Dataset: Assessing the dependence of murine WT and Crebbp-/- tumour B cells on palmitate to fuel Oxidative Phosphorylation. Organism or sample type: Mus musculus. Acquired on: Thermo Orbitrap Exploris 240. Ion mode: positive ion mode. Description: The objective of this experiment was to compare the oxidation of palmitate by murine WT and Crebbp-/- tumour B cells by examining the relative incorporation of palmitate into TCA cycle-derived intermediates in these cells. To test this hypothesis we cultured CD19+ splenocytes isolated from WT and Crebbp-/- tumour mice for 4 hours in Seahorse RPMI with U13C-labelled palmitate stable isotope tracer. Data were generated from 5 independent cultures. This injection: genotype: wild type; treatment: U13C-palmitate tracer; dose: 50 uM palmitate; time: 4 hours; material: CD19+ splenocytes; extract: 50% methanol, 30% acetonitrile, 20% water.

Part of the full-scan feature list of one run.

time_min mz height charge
17.34 297.960 7.1e4 -
17.38 512.235 9.1e4 -
17.39 447.161 8.6e4 -
17.41 118.086 5.9e5 -
17.43 186.124 3.0e5 -
17.44 101.079 4.0e5 -
17.44 323.175 5.9e4 -
17.46 212.104 2.0e5 -
17.46 197.017 1.1e5 -
17.46 98.071 9.2e4 -
17.46 175.133 6.2e4 -
17.49 315.159 2.3e5 -
17.51 95.061 8.0e5 -
17.51 212.090 3.7e5 -
17.52 450.011 5.4e4 -
17.54 194.118 1.0e6 -
17.56 423.183 5.7e5 -
17.56 101.079 4.0e5 -
17.57 709.935 4.9e4 -
17.59 143.040 6.1e4 -
17.59 100.078 5.8e4 -
17.62 95.061 7.3e5 -
17.62 118.086 5.8e5 -
17.64 212.088 4.4e5 -
17.64 212.084 1.3e5 -
17.66 128.071 5.8e4 -
17.66 215.974 5.1e4 -
17.67 242.158 5.5e4 -
17.67 114.055 4.7e4 -
17.69 582.273 1.3e5 -
17.69 425.179 6.1e4 -
17.72 212.052 7.4e4 -
17.72 175.133 5.6e4 -
17.74 102.055 3.4e5 -
17.74 215.094 2.1e5 -
17.74 162.929 1.9e5 -
17.74 424.187 9.4e4 -
17.74 257.153 5.9e4 -
17.77 374.904 1.0e5 -
17.77 100.074 5.1e4 -
17.79 709.935 5.1e4 -
17.81 118.086 6.0e5 1
17.81 252.049 5.4e4 -
17.81 270.148 4.8e4 -
17.84 112.087 9.7e5 -
17.85 96.957 2.0e5 -
17.87 212.052 8.1e4 -
17.89 212.089 4.6e5 -
17.91 194.118 1.0e6 -
17.92 198.001 9.8e4 -
17.94 118.086 5.4e5 -
17.94 382.201 1.7e5 -
17.95 100.074 5.0e4 -
17.97 171.959 6.6e4 -
17.99 271.143 6.0e5 1
17.99 137.984 8.7e4 -
17.99 212.109 6.0e4 -
17.99 482.231 5.1e4 -
18.00 215.103 6.6e4 -
18.00 212.114 4.7e4 -
18.02 212.107 9.1e4 -
18.05 196.080 7.5e4 -
18.05 250.994 6.4e4 -
18.09 112.087 9.5e5 -
18.09 212.052 7.8e4 -
18.09 174.001 6.6e4 -
18.12 273.960 1.3e5 -
18.14 194.118 1.0e6 -
18.14 453.903 4.8e4 -
18.15 351.938 9.3e4 -
18.17 139.018 2.7e5 -
18.18 118.086 5.3e5 -
18.18 301.147 1.1e5 -
18.18 709.934 5.1e4 -
18.23 194.118 1.0e6 -
18.23 162.076 7.2e4 -
18.27 112.087 8.8e5 -
18.27 215.094 1.9e5 -
18.28 172.116 2.3e5 -
18.28 94.065 2.1e5 -
18.30 95.061 5.9e5 -
18.30 212.053 7.0e4 -
18.30 256.984 5.7e4 -
18.30 90.055 5.2e4 -
18.32 212.089 4.5e5 -
18.33 462.147 9.0e4 -
18.33 274.944 6.4e4 -
18.35 139.018 2.7e5 -
18.35 292.142 1.2e5 -
18.37 239.139 6.7e5 -
18.37 118.086 5.2e5 -
18.37 212.107 1.0e5 -
18.37 175.133 5.6e4 -
18.38 214.099 4.6e5 -
18.40 196.967 5.0e4 -
18.47 102.055 3.6e5 -
18.47 120.066 6.8e4 -
18.47 601.287 5.7e4 -
18.48 300.645 4.1e5 -
18.50 194.118 9.5e5 -
18.50 95.061 5.6e5 -
18.51 101.079 4.1e5 -
18.51 123.040 1.4e5 -
18.53 112.087 8.0e5 -
18.53 213.095 4.6e5 -
18.58 215.094 2.0e5 -
18.58 212.053 7.1e4 -
18.60 96.957 1.9e5 -
18.60 119.040 1.1e5 -
18.61 112.087 7.2e5 -
18.61 291.640 4.6e5 -
18.63 102.055 4.0e5 -
18.63 219.971 7.4e4 -
18.68 95.061 4.6e5 -
18.70 85.076 4.8e4 -
18.71 250.042 6.3e4 -
18.73 95.061 4.7e5 -
18.75 292.142 1.2e5 -
18.76 194.085 9.7e5 -
18.81 139.018 2.8e5 -
18.83 118.087 3.7e5 -
18.83 140.997 4.7e4 -
18.89 212.099 8.5e5 -
18.89 84.044 7.5e4 -
18.91 119.040 9.8e4 -
18.93 346.982 5.2e4 -
18.96 97.991 5.4e5 -
19.01 280.121 1.1e5 1
19.03 304.937 6.0e4 -
19.04 356.006 1.7e5 -
19.04 236.897 7.8e4 -
19.04 100.078 5.5e4 -
19.06 290.035 2.2e5 -
19.08 118.086 4.3e5 -
19.08 212.102 3.4e5 -
19.08 291.069 2.1e5 -
19.08 512.235 7.4e4 -
19.11 502.728 8.1e4 2
19.11 421.233 6.1e4 -
19.11 212.053 6.1e4 -
19.13 212.102 3.5e5 -
19.13 284.197 6.7e4 -
19.13 274.057 5.3e4 -
19.14 212.089 3.5e5 -
19.14 212.104 1.3e5 -
19.14 461.139 8.0e4 -
19.14 126.055 5.1e4 -
19.16 251.054 7.8e4 -
19.16 212.106 6.9e4 -
19.16 252.049 5.1e4 -
19.17 194.118 9.4e5 -
19.17 445.165 8.8e5 1
19.17 193.095 1.4e5 -
19.17 339.621 1.2e5 -
19.17 656.253 8.0e4 -
19.17 545.999 6.7e4 -
19.17 212.138 6.2e4 -
19.17 395.999 4.9e4 -
19.17 92.071 4.9e4 -
19.19 616.288 7.8e4 -
19.19 461.130 6.5e4 -
19.19 282.279 6.5e4 -
19.19 298.163 5.0e4 -
19.19 325.274 4.7e4 -
19.21 365.207 5.7e5 -
19.21 163.075 2.1e5 -
19.21 241.216 1.9e5 -
19.21 255.232 1.9e5 1
19.21 388.342 1.1e5 -
19.21 213.185 1.1e5 -
19.21 364.342 1.1e5 -
19.21 424.363 1.0e5 -
19.21 285.185 9.7e4 -
19.21 256.263 8.5e4 -
19.21 234.185 7.9e4 -
19.21 279.232 7.7e4 -
19.21 242.211 7.4e4 -
19.21 512.416 7.2e4 -
19.21 258.206 6.1e4 -
19.21 301.180 5.7e4 -
19.21 399.108 5.5e4 -
19.21 168.946 5.3e4 -
19.21 175.133 5.2e4 -
19.21 244.227 5.0e4 -
19.21 257.211 4.8e4 -
19.22 327.008 7.5e5 1
19.22 391.284 6.6e5 1
19.22 279.159 3.8e5 1
19.22 336.326 3.5e5 1
19.22 353.207 3.2e5 -
19.22 425.363 3.1e5 1
19.22 611.185 2.8e5 -
19.22 406.222 2.6e5 -
19.22 438.379 2.4e5 1
19.22 269.248 2.3e5 1
19.22 331.002 2.3e5 -
19.22 394.353 2.3e5 1
19.22 343.154 2.2e5 1
19.22 250.178 2.1e5 -
19.22 372.347 2.1e5 -
19.22 332.149 2.0e5 1
19.22 312.326 2.0e5 1
19.22 328.202 1.8e5 -
19.22 298.274 1.8e5 1
19.22 315.123 1.8e5 -
19.22 256.227 1.7e5 -
19.22 421.174 1.7e5 -
19.22 482.405 1.7e5 1
19.22 408.368 1.5e5 -
19.22 526.432 1.5e5 -
19.22 316.188 1.5e5 1
19.22 227.200 1.5e5 -
19.22 452.395 1.4e5 -
19.22 199.169 1.4e5 -
19.22 284.295 1.3e5 -
19.22 283.263 1.3e5 -
19.22 496.421 1.3e5 -
19.22 149.060 1.3e5 -
19.22 149.023 1.3e5 -
19.22 278.212 1.2e5 -
19.22 280.264 1.2e5 -
19.22 428.276 1.1e5 -
19.22 243.207 1.1e5 -
19.22 570.458 1.1e5 1
19.22 681.484 1.1e5 -
19.22 329.211 1.1e5 -
19.22 311.294 1.1e5 -
19.22 297.279 1.0e5 -
19.22 342.218 1.0e5 -
19.22 304.248 1.0e5 -
19.22 286.238 9.9e4 -
19.22 447.346 9.8e4 -
19.22 380.337 9.4e4 -
19.22 540.447 9.1e4 -
19.22 257.165 9.0e4 -
19.22 289.274 8.9e4 -
19.22 286.274 8.8e4 -
19.22 330.264 8.8e4 -
19.22 423.249 8.7e4 -
19.22 286.201 8.7e4 -
19.22 267.232 8.7e4 -
19.22 222.149 8.5e4 -
19.22 237.185 8.4e4 -
19.22 272.258 8.2e4 -
19.22 288.253 8.1e4 -
19.22 420.332 8.1e4 -
19.22 229.180 7.8e4 -
19.22 482.363 7.4e4 -
19.22 306.300 7.1e4 -
19.22 613.182 7.0e4 -
19.22 554.176 6.8e4 -
19.22 300.253 6.7e4 -
19.22 216.196 6.3e4 -
19.22 628.195 6.3e4 -
19.22 265.216 6.2e4 -
19.22 283.165 6.1e4 -
19.22 370.332 6.1e4 -
19.22 354.206 6.1e4 -
19.22 285.242 6.0e4 -
19.22 295.263 6.0e4 -
19.22 600.468 5.8e4 -
19.22 251.000 5.6e4 -
19.22 376.319 5.6e4 -
19.22 293.222 5.5e4 -
19.22 243.196 5.5e4 -
19.22 295.227 5.5e4 -
19.22 185.154 5.4e4 -
19.22 259.190 5.4e4 -
19.22 314.305 5.3e4 -
19.22 259.169 5.2e4 -
19.22 244.154 4.8e4 -
19.24 371.316 2.9e5 1
19.24 685.204 2.8e5 1
19.24 316.285 2.7e5 1
19.24 350.327 2.4e5 1
19.24 220.133 2.1e5 1
19.24 220.170 2.0e5 -
19.24 211.169 1.6e5 -
19.24 236.201 1.5e5 -
19.24 193.159 1.5e5 -
19.24 275.175 1.5e5 -
19.24 360.181 1.5e5 1
19.24 200.165 1.0e5 -
19.24 413.266 1.0e5 -
19.24 614.484 1.0e5 -
19.24 314.269 9.5e4 -
19.24 388.212 8.9e4 -
19.24 354.337 8.6e4 -
19.24 253.216 8.5e4 -
19.24 239.200 8.2e4 -
19.24 113.090 8.2e4 -
19.24 225.185 7.6e4 -
19.24 299.258 7.4e4 -
19.24 251.201 7.2e4 -
19.24 161.096 7.2e4 -
19.24 389.112 7.1e4 -
19.24 175.148 7.0e4 -
19.24 249.185 6.5e4 -
19.24 195.123 6.5e4 -
19.24 311.164 6.4e4 -
19.24 277.155 6.3e4 -
19.24 308.197 6.1e4 -
19.24 325.310 5.6e4 -
19.24 229.143 5.3e4 -
19.24 287.201 5.1e4 -
19.24 351.207 4.9e4 -
19.25 297.160 2.1e5 -
19.25 370.234 1.8e5 1
19.25 212.033 1.7e5 -
19.25 166.975 1.2e5 -
19.25 313.191 1.2e5 -
19.25 296.052 1.1e5 -
19.25 283.227 9.5e4 -
19.25 468.390 9.2e4 -
19.25 294.206 7.5e4 -
19.25 223.169 7.1e4 -
19.25 330.218 6.4e4 -
19.25 281.248 6.2e4 -
19.25 353.342 5.6e4 -
19.25 229.191 4.8e4 -
19.25 279.093 4.8e4 -
19.27 178.159 3.3e5 1
19.27 419.316 2.7e5 1
19.27 680.481 2.1e5 -
19.27 208.170 2.0e5 -
19.27 214.180 1.7e5 -
19.27 612.181 1.5e5 -
19.27 243.149 1.4e5 -
19.27 366.211 1.3e5 -
19.27 280.170 1.1e5 -
19.27 663.454 8.8e4 1
19.27 230.118 8.6e4 -
19.27 249.127 8.3e4 -
19.27 300.290 8.2e4 -
19.27 290.269 7.4e4 -
19.27 283.169 7.2e4 -
19.27 311.258 7.0e4 -
19.27 490.426 6.1e4 -
19.28 406.203 2.6e5 -
19.28 331.202 1.6e5 1
19.28 759.223 1.6e5 1
19.28 227.212 1.0e5 -
19.28 222.185 1.0e5 -
19.28 335.158 9.8e4 -
19.28 467.147 7.3e4 -
19.28 272.222 6.5e4 -
19.28 556.442 6.5e4 -
19.28 492.324 6.2e4 -
19.28 317.186 5.7e4 -
19.28 339.326 5.2e4 -
19.28 441.298 5.0e4 -
19.28 329.205 4.9e4 -
19.28 227.128 4.8e4 -
19.30 95.061 1.0e6 -
19.30 172.133 2.8e5 -
19.30 261.160 1.4e5 -
19.30 210.185 1.2e5 -
19.30 329.154 9.0e4 -
19.30 428.205 8.0e4 -
19.30 340.357 7.8e4 -
19.30 177.055 6.2e4 -
19.30 244.133 5.9e4 -
19.30 407.226 5.7e4 -
19.31 684.203 4.7e5 -
19.31 212.143 1.9e5 -
19.31 256.059 1.5e5 -
19.31 267.174 1.4e5 -
19.31 226.159 1.3e5 -
19.31 165.147 1.3e5 -
19.31 198.128 1.2e5 -
19.31 336.311 7.0e4 -
19.31 151.131 6.7e4 -
19.31 269.190 5.7e4 -
19.33 758.222 2.6e5 -
19.33 761.220 6.3e4 -
19.33 358.163 5.0e4 -
19.35 180.102 1.0e5 -
19.36 834.239 8.9e4 -
19.38 311.056 6.7e4 -
19.41 98.071 2.9e5 -
19.41 322.910 5.4e4 -
19.43 85.076 4.9e5 -
19.43 232.112 4.7e5 1
19.43 103.087 4.1e5 -
19.43 832.241 1.4e5 -
19.44 274.274 1.6e5 1
19.48 833.242 9.9e4 -
19.48 400.888 6.9e4 -
19.51 194.085 4.7e5 -
19.51 246.243 6.3e4 -
19.59 329.280 8.9e4 -
19.62 369.348 8.5e4 1
19.64 95.061 8.0e5 -
19.69 103.087 6.1e5 -
19.69 101.071 2.0e5 -
19.77 85.076 1.0e6 -
19.77 98.071 5.2e5 -
19.77 124.087 2.1e5 -
19.77 110.071 9.2e4 -
19.83 95.061 7.3e5 -
